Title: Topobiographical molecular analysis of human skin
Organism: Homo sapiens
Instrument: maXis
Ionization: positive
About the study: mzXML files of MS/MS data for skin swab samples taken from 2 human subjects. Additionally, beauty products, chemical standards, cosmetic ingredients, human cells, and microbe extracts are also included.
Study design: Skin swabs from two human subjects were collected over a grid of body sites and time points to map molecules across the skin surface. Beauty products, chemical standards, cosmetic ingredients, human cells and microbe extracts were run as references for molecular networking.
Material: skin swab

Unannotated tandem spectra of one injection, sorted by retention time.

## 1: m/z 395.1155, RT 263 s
<mz>141.071 141.958 149.107 153.130 165.121 174.063 177.092 189.113 220.189 251.198 275.172 279.167 323.195 378.278 379.771 380.087 381.182 393.226</mz>
<intensity>348 318 348 348 333 348 318 363 333 333 348 333 348 348 394 454 348 999</intensity>

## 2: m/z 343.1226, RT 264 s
<mz>95.087 105.037 109.106 133.061 153.019 163.074 181.014 189.110 190.116 193.121 193.162 199.022 267.193 268.188 289.174 291.189 313.070 343.118</mz>
<intensity>40 39 46 44 190 191 66 43 44 40 40 39 43 41 39 41 113 999</intensity>

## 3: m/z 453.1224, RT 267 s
<mz>95.086 105.074 127.070 133.085 146.998 155.070 155.112 184.076 185.110 197.047 253.146 304.140 310.189 361.204 425.116 438.096 451.226 451.262</mz>
<intensity>649 574 624 525 549 525 549 549 525 574 549 749 624 525 574 899 999 675</intensity>

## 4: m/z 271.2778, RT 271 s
<mz>95.086 96.957 111.021 114.970 123.117 135.116 158.956 162.044 163.114 179.138 195.102 234.166 240.232 241.233 246.912 254.246 261.042 271.274</mz>
<intensity>72 78 72 82 82 75 109 72 68 119 89 75 999 130 72 331 89 477</intensity>

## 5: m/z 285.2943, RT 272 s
<mz>88.073 98.099 103.077 117.088 121.100 141.089 153.131 163.159 187.169 193.054 211.014 234.285 240.231 241.055 241.236 245.144 255.095 283.161</mz>
<intensity>61 55 55 58 58 61 122 71 63 63 61 66 999 61 143 58 61 82</intensity>

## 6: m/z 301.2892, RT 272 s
<mz>240.232 241.236 301.285</mz>
<intensity>999 176 206</intensity>

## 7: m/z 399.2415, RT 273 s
<mz>107.089 180.078 193.122 211.134 227.129 237.096 239.087 271.064 283.058 285.078 309.045 310.045 315.047 329.057 354.072 357.063 379.233 399.243</mz>
<intensity>574 574 999 684 703 500 518 518 740 518 518 611 592 721 629 537 592 888</intensity>

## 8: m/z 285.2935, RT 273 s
<mz>106.088 111.046 117.091 119.087 125.097 141.092 142.036 187.120 202.034 207.139 224.216 224.252 232.038 240.233 241.053 241.234 283.281 285.290</mz>
<intensity>73 33 93 33 53 35 39 36 35 36 46 39 33 452 42 123 33 999</intensity>

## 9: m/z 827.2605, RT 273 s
<mz>189.086 191.106 240.231 279.124 364.177 365.274 370.223 395.074 396.070 410.099 423.102 424.113 425.120 425.260 426.126 427.123 824.381 825.226</mz>
<intensity>73 67 167 67 67 91 67 220 76 105 214 91 999 94 293 123 70 70</intensity>

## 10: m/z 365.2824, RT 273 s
<mz>112.079 126.053 195.126 215.176 239.182 240.229 241.240 251.084 262.211 263.216 264.215 307.275 308.267 317.184 362.770 363.192 363.279 365.278</mz>
<intensity>53 59 53 45 42 42 45 47 274 59 42 148 47 42 53 100 53 999</intensity>

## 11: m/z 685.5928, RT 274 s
<mz>133.089 163.121 177.117 185.180 199.120 219.119 221.140 240.232 241.234 244.823 263.163 343.295 344.300 365.275 412.205 444.697 450.523 480.307</mz>
<intensity>76 51 45 45 43 43 47 948 217 49 54 999 244 69 45 47 51 54</intensity>

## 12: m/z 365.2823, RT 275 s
<mz>125.066 126.051 195.123 195.145 200.089 210.056 213.183 239.068 240.232 262.213 263.232 264.225 275.192 280.221 307.271 343.127 349.259 363.183</mz>
<intensity>370 387 403 370 322 338 338 338 467 999 354 306 322 338 500 338 338 322</intensity>

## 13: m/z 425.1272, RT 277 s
<mz>151.109 156.076 169.055 173.154 176.107 209.103 225.021 233.124 240.962 244.126 293.211 384.184 390.775 395.073 410.096 411.120 423.239 425.122</mz>
<intensity>37 45 36 41 49 36 41 37 39 47 37 41 49 56 116 66 66 999</intensity>

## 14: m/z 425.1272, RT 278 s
<mz>167.076 183.143 205.124 233.081 237.142 242.090 275.129 328.193 339.211 353.234 360.332 395.076 396.064 405.283 410.098 411.100 422.290 423.226</mz>
<intensity>150 139 133 127 121 139 162 133 139 133 127 999 156 127 733 341 127 202</intensity>

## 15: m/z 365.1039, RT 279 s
<mz>159.116 177.050 189.171 217.117 233.148 234.108 243.095 247.171 298.192 321.178 325.185 329.209 334.857 343.111 347.152 350.075 363.176 365.100</mz>
<intensity>75 82 71 82 71 71 79 71 71 75 90 79 90 79 75 94 94 999</intensity>

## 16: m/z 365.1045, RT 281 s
<mz>97.027 109.021 123.112 155.104 175.148 213.124 223.097 227.056 229.074 231.130 235.171 277.121 296.163 304.179 323.166 325.206 362.255 365.103</mz>
<intensity>145 119 119 145 157 138 151 126 132 157 151 138 126 145 151 170 138 999</intensity>

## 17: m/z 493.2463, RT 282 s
<mz>117.065 187.147 209.814 247.800 255.184 263.156 271.084 290.169 291.203 294.112 343.107 347.259 368.671 395.102 411.212 433.275 474.373 493.240</mz>
<intensity>50 55 50 70 75 65 50 52 57 50 62 57 77 57 62 52 52 999</intensity>

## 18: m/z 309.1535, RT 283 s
<mz>107.050 119.049 133.064 137.058 145.062 161.060 162.067 163.075 165.064 178.077 185.094 207.080 229.084 235.076 255.101 267.101 277.124 307.150</mz>
<intensity>819 353 496 390 353 593 638 375 353 413 668 420 375 999 375 646 556 375</intensity>

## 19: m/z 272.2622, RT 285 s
<mz>99.047 104.073 119.086 153.125 211.206 224.231 236.236 245.072 248.126 254.247 256.141 272.258</mz>
<intensity>79 71 82 79 64 86 79 71 75 49 82 999</intensity>

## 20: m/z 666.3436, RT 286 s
<mz>111.045 113.058 127.076 155.071 156.071 157.074 173.080 217.108 218.113 367.332 649.305 650.310 651.313 652.314</mz>
<intensity>122 77 127 830 78 55 190 108 41 41 999 546 135 43</intensity>

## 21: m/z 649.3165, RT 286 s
<mz>99.044 101.063 111.045 113.061 127.075 136.918 137.058 155.070 156.075 174.085 217.107 261.131 280.244 342.842 561.256 605.284 611.342 649.308</mz>
<intensity>23 22 105 28 21 14 34 271 32 17 46 14 15 16 18 28 16 999</intensity>

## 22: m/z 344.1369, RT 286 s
<mz>105.033 111.043 113.060 127.078 145.016 155.070 156.071 163.075 164.079 173.079 236.074 240.226 251.081 255.052 258.098 273.067 291.075 291.196</mz>
<intensity>228 281 181 194 442 798 355 999 275 248 201 315 724 335 188 449 268 295</intensity>

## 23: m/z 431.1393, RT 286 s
<mz>286.047 287.054 288.058 310.046 315.049 325.033 329.066 339.053 343.046 344.050 353.027 357.062 358.069 371.035 385.050 401.086 402.085 416.111</mz>
<intensity>382 999 376 302 302 395 563 261 570 261 315 369 449 288 248 489 261 456</intensity>

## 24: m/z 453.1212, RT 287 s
<mz>105.070 194.133 227.131 245.137 291.189 292.198 317.214 357.097 363.050 384.457 401.235 414.804 423.068 438.094 450.160 450.282 450.810 453.118</mz>
<intensity>68 93 64 64 77 71 64 71 68 64 74 97 93 77 74 68 68 999</intensity>

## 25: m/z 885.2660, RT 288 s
<mz>423.069 425.083 426.091 440.111 453.114 454.115 455.132 456.136</mz>
<intensity>48 310 59 63 102 71 999 140</intensity>

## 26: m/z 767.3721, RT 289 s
<mz>159.081 288.294 317.213 333.159 333.203 334.220 335.219 336.222 336.711 337.100 337.226 338.108 365.859 425.090 440.104 455.133 456.137 701.424</mz>
<intensity>61 87 161 66 82 66 999 300 66 182 103 105 69 124 87 403 90 66</intensity>

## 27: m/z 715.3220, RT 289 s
<mz>155.082 156.069 238.104 239.776 243.149 278.709 288.289 293.102 311.188 323.023 345.054 385.089 403.104 405.227 433.148 473.326 689.411 715.317</mz>
<intensity>85 81 78 92 78 92 204 81 92 81 141 115 185 81 163 81 81 999</intensity>

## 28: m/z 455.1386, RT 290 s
<mz>149.046 152.972 169.099 209.080 216.110 222.125 241.086 294.029 331.218 363.206 367.189 392.904 397.199 413.267 425.082 440.106 441.111 453.252</mz>
<intensity>333 271 271 518 333 321 296 284 284 296 308 284 321 432 370 999 345 296</intensity>

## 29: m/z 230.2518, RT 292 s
<mz>108.021 109.099 135.116 149.058 151.141 163.945 167.951 169.014 176.152 179.061 181.953 189.050 192.144 204.967 206.067 212.234 228.272 230.248</mz>
<intensity>58 56 41 71 41 51 43 41 45 56 83 43 49 43 62 109 141 999</intensity>

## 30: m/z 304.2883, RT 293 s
<mz>95.090 162.130 172.124 197.189 201.165 209.106 220.877 233.184 245.063 245.103 249.188 256.268 259.096 268.266 282.085 286.278 287.279 304.285</mz>
<intensity>84 71 74 67 67 67 71 67 71 84 67 157 80 112 135 125 96 999</intensity>
